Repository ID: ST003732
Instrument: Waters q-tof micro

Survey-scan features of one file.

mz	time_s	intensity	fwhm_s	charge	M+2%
808.564	213	1.4e3	3	-	-
868.524	214	6.7e3	4	1	39
842.569	214	1.4e3	1	-	-
716.521	214	7.1e3	4	1	-
838.540	214	4.3e3	3	1	18
920.538	214	2.3e3	3	1	-
734.566	214	2.3e3	4	1	-
742.538	214	1.0e4	4	-	-
744.546	215	1.8e3	3	-	-
738.509	215	1.6e3	3	-	-
764.569	215	1.5e3	2	-	-
792.495	215	3.5e3	3	-	-
839.547	215	2.2e3	3	-	-
784.486	215	1.4e3	3	-	-
776.523	215	9.6e3	5	1	-
794.494	215	5.6e3	3	1	11
734.578	215	1.6e3	3	-	-
826.529	215	1.4e3	1	-	-
739.516	215	4.4e3	2	-	-
809.519	215	3.8e3	3	-	-
650.513	216	1.0e4	3	-	-
881.518	216	5.3e3	3	1	19
531.408	216	1.7e3	3	-	-
184.074	216	1.1e4	6	-	-
791.526	216	1.5e3	1	-	-
740.520	216	2.0e3	3	-	-
714.539	216	1.6e3	6	-	-
704.770	216	1.5e3	2	-	-
768.557	216	5.8e3	4	1	-
810.527	216	1.5e3	1	1	-
906.603	216	3.0e3	3	-	-
809.591	216	2.8e3	1	-	-
653.544	216	1.4e3	4	-	-
313.274	216	1.4e3	2	-	-
784.584	217	2.3e3	2	-	-
838.562	217	1.4e3	2	-	-
878.568	217	6.1e3	3	1	-
490.462	217	5.2e3	2	1	12
339.291	217	3.9e3	4	1	-
812.531	217	2.2e3	1	-	-
860.616	217	1.7e3	2	1	-
844.529	217	2.3e3	2	-	-
930.603	217	2.2e3	4	1	-
764.568	217	1.4e3	1	-	-
912.565	217	3.1e3	5	-	-
581.308	217	2.2e3	3	-	-
857.513	218	2.6e3	5	-	-
750.537	218	1.7e3	2	-	-
908.537	218	7.4e3	4	1	10
911.565	218	5.5e3	5	1	-
928.591	218	3.7e3	4	1	-
784.572	218	2.4e3	4	1	-
818.512	218	6.3e3	4	1	-
923.509	218	1.9e3	2	1	-
714.549	218	1.8e3	2	-	-
880.584	219	5.8e3	3	1	-
789.603	219	2.3e3	2	-	-
730.975	219	6.4e3	2	-	-
676.531	219	2.2e3	3	1	-
1117.288	219	2.1e3	2	2	-
1142.796	219	1.7e3	2	2	-
770.501	219	4.8e3	7	-	-
748.545	219	1.5e3	1	-	-
788.594	220	3.6e3	5	-	-
820.512	220	8.4e3	7	1	9
686.513	220	2.4e3	2	1	-
523.472	220	1.7e3	2	-	-
750.510	220	2.3e3	5	1	-
764.525	221	2.5e3	3	-	-
678.517	221	1.7e3	2	-	-
743.482	221	3.8e3	3	-	-
724.542	221	1.4e3	3	-	-
743.542	221	4.9e3	9	-	-
879.578	222	3.0e3	5	-	-
790.581	222	2.4e3	1	-	-
859.597	222	1.9e3	2	1	-
894.542	222	1.8e3	3	1	-
742.480	222	6.8e3	3	-	-
703.556	222	3.9e3	2	-	-
794.494	222	3.6e3	3	-	-
837.533	222	1.8e3	1	-	-
857.503	222	1.6e3	3	1	-
871.533	222	1.4e3	2	-	-
810.497	223	1.9e3	2	1	-
744.483	223	1.8e3	4	-	-
480.551	223	1.4e3	2	-	-
770.564	223	1.4e3	2	-	-
771.516	223	2.5e3	3	-	-
750.532	223	1.6e3	2	1	-
339.292	223	1.5e3	2	-	-
721.499	223	1.5e3	2	1	-
747.520	223	2.8e3	4	-	-
800.582	223	1.5e3	3	1	-
577.515	223	3.3e3	3	-	-
904.573	223	1.4e3	3	-	-
716.525	224	9.4e3	4	1	-
748.534	224	2.1e3	3	1	-
721.507	224	1.7e3	3	-	-
730.461	224	1.6e3	3	-	-
694.527	224	3.4e3	4	-	-
